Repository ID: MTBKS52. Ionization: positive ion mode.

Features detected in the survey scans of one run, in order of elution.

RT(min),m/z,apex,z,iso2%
13.32,570.474,1.4e1,-,-
13.33,302.985,5.2e1,-,-
13.33,353.279,1.4e1,-,-
13.33,443.350,1.4e1,-,-
13.33,489.177,1.3e1,-,-
13.33,137.965,1.0e1,-,-
13.33,510.448,9.1e0,-,-
13.33,1022.470,7.8e0,-,-
13.34,114.020,8.1e0,-,-
13.34,267.976,7.1e0,-,-
13.34,304.979,2.0e1,-,-
13.34,289.607,6.8e0,-,-
13.35,271.099,2.1e1,-,-
13.35,101.508,1.5e1,-,-
13.35,128.954,1.1e1,-,-
13.36,138.980,1.2e1,-,-
13.37,143.962,4.1e1,-,-
13.37,448.263,3.3e1,-,-
13.37,578.203,2.8e1,-,-
13.37,473.164,7.8e0,-,-
13.37,286.905,7.7e0,-,-
13.38,184.990,4.5e1,-,-
13.38,270.097,4.3e1,-,-
13.38,917.537,2.8e1,-,-
13.38,488.171,1.3e1,-,-
13.39,113.017,2.9e1,-,-
13.39,1021.442,1.4e1,-,-
13.39,487.366,2.3e1,-,-
13.39,145.963,1.5e1,-,-
13.42,531.391,1.3e1,-,-
13.42,591.079,9.4e0,-,-
13.42,258.932,8.1e0,-,-
13.43,101.071,1.8e1,-,-
13.44,304.981,2.4e1,-,-
13.45,540.201,3.0e1,-,-
13.45,243.893,2.5e1,-,-
13.45,241.888,2.1e1,-,-
13.45,484.277,1.7e1,-,-
13.45,158.961,1.9e1,-,-
13.45,142.992,1.3e1,-,-
13.46,290.619,3.8e1,-,-
13.46,182.970,3.6e1,-,-
13.46,537.204,2.7e1,-,-
13.47,491.274,2.0e1,-,-
13.48,140.956,1.2e1,-,-
13.49,466.279,3.1e1,-,-
13.49,186.981,2.7e1,-,-
13.49,223.990,2.4e1,-,-
13.49,115.968,2.1e1,-,-
13.49,509.285,1.5e1,-,-
13.50,101.073,1.8e1,-,-
13.50,114.014,1.0e1,-,-
13.50,158.968,2.2e1,-,-
13.50,113.967,1.5e1,-,-
13.50,335.266,1.0e1,-,-
13.50,313.914,8.1e0,-,-
13.50,149.020,7.3e0,-,-
13.50,160.983,6.1e0,-,-
13.51,336.333,2.4e1,-,-
13.51,473.279,1.8e1,-,-
13.51,165.995,1.4e1,-,-
13.52,917.539,2.4e1,-,-
13.52,422.386,1.0e1,-,-
13.53,113.017,3.0e1,-,-
13.53,435.258,2.3e1,-,-
13.53,142.994,1.5e1,-,-
13.53,685.152,1.1e1,-,-
13.53,114.018,8.1e0,-,-
13.54,145.955,1.8e1,-,-
13.54,101.012,9.1e0,-,-
13.55,143.963,4.2e1,-,-
13.55,140.999,3.1e1,-,-
13.55,144.987,1.1e1,-,-
13.56,965.555,2.4e1,-,-
13.56,540.193,2.2e1,-,-
13.56,184.990,5.3e1,-,-
13.56,263.243,3.2e1,-,-
13.56,304.975,1.7e1,-,-
13.57,112.520,2.9e1,-,-
13.57,487.370,1.6e1,-,-
13.57,536.205,1.6e1,-,-
13.57,110.520,6.1e0,-,-
13.57,111.123,6.1e0,-,-
13.58,270.103,4.5e1,-,-
13.58,540.204,1.9e1,-,-
13.59,243.889,3.2e1,-,-
13.60,300.981,1.6e1,-,-
13.61,313.271,1.9e1,-,-
13.61,966.538,1.3e1,-,-
13.61,492.278,8.7e0,-,-
13.61,418.247,1.9e1,-,-
13.61,241.890,1.9e1,-,-
13.61,112.970,1.0e1,-,-
13.61,130.967,6.1e0,-,-
13.62,483.279,4.7e1,-,-
13.62,137.964,7.5e0,-,-
13.63,115.969,2.5e1,-,-
13.63,436.249,9.1e0,-,-
13.64,101.012,1.6e1,-,-
13.65,241.894,2.0e1,-,-
13.65,509.287,1.5e1,-,-
13.65,473.270,1.5e1,-,-
13.66,184.986,4.5e1,-,-
13.66,182.971,3.0e1,-,-
13.66,448.257,2.7e1,-,-
13.66,128.955,1.1e1,-,-
13.66,438.401,8.9e0,-,-
13.67,140.998,4.0e1,-,-
13.67,153.955,6.2e0,-,-
13.67,111.523,4.7e1,-,-
13.68,541.190,3.7e1,-,-
13.68,113.966,2.2e1,-,-
13.68,158.964,2.1e1,-,-
13.68,607.271,1.8e1,-,-
13.68,304.977,1.7e1,-,-
13.68,101.074,1.7e1,-,-
13.68,140.955,1.6e1,-,-
13.68,270.608,1.3e1,-,-
13.68,142.998,1.3e1,-,-
13.69,443.332,1.9e1,-,-
13.69,484.275,1.7e1,-,-
13.70,113.018,2.9e1,-,-
13.70,110.020,2.7e1,-,-
13.70,545.394,1.1e1,-,-
13.70,377.341,1.0e1,-,-
13.70,269.967,8.1e0,-,-
13.71,525.398,1.5e1,-,-
13.71,614.489,9.1e0,-,-
13.71,364.344,7.6e0,-,-
13.72,223.996,2.5e1,-,-
13.72,101.077,1.4e1,-,-
13.72,111.524,5.0e1,-,-
13.72,578.200,1.9e1,-,-
13.72,284.917,1.4e1,-,-
13.72,795.542,7.1e0,-,-
13.72,178.995,7.1e0,-,-
13.73,302.983,3.0e1,-,-
13.73,541.199,2.8e1,-,-
13.73,145.962,2.4e1,-,-
13.73,142.993,1.7e1,-,-
13.73,687.123,6.1e0,-,-
13.74,117.961,1.3e1,-,-
13.75,143.961,4.5e1,-,-
13.75,418.254,2.1e1,-,-
13.75,137.969,1.4e1,-,-
13.75,790.613,1.4e1,-,-
13.77,457.247,1.2e1,-,-
13.77,114.017,1.2e1,-,-
13.77,536.198,1.1e1,-,-
13.77,363.314,1.0e1,-,-
13.78,243.886,3.2e1,-,-
13.78,101.070,1.5e1,-,-
13.78,110.019,2.0e1,-,-
13.78,304.975,9.1e0,-,-
13.78,185.984,6.1e0,-,-
13.79,101.012,8.7e0,-,-
13.79,335.251,7.1e0,-,-
13.80,408.376,1.5e1,-,-
13.81,223.991,1.8e1,-,-
13.81,429.325,1.7e1,-,-
13.83,144.990,1.3e1,-,-
13.83,525.376,1.1e1,-,-
13.83,264.249,6.1e0,-,-
13.83,113.019,2.7e1,-,-
13.85,101.510,1.0e1,-,-
13.86,112.520,3.5e1,-,-
13.86,286.916,1.3e1,-,-
13.87,417.241,4.8e1,-,-
13.87,115.971,2.7e1,-,-
13.87,158.006,9.1e0,-,-
13.87,102.513,7.1e0,-,-
13.88,263.247,2.1e1,1,-
13.89,117.967,9.4e0,-,-
13.90,156.991,1.3e1,-,-
13.92,245.891,2.0e1,-,-
13.92,751.556,1.0e1,-,-
13.93,186.988,3.2e1,-,-
13.93,145.955,2.4e1,-,-
13.93,422.398,7.1e0,-,-
13.94,223.995,2.6e1,-,-
13.94,142.995,1.7e1,-,-
13.94,418.245,1.3e1,-,-
13.97,145.961,2.3e1,-,-
13.97,284.911,1.5e1,-,-
13.97,378.355,1.0e1,-,-
13.98,113.967,2.3e1,-,-
13.98,751.504,7.1e0,-,-
13.99,115.968,2.5e1,-,-
13.99,658.504,1.1e1,-,-
13.99,391.812,8.6e0,-,-
13.99,113.519,6.1e0,-,-
14.00,241.890,2.3e1,-,-
14.00,100.013,1.9e1,-,-
14.00,541.220,1.4e1,-,-
14.00,102.131,1.0e1,-,-
14.00,101.010,8.1e0,-,-
14.01,143.962,4.8e1,-,-
14.01,140.998,4.2e1,-,-
14.01,243.890,4.1e1,-,-
14.01,142.994,1.7e1,-,-
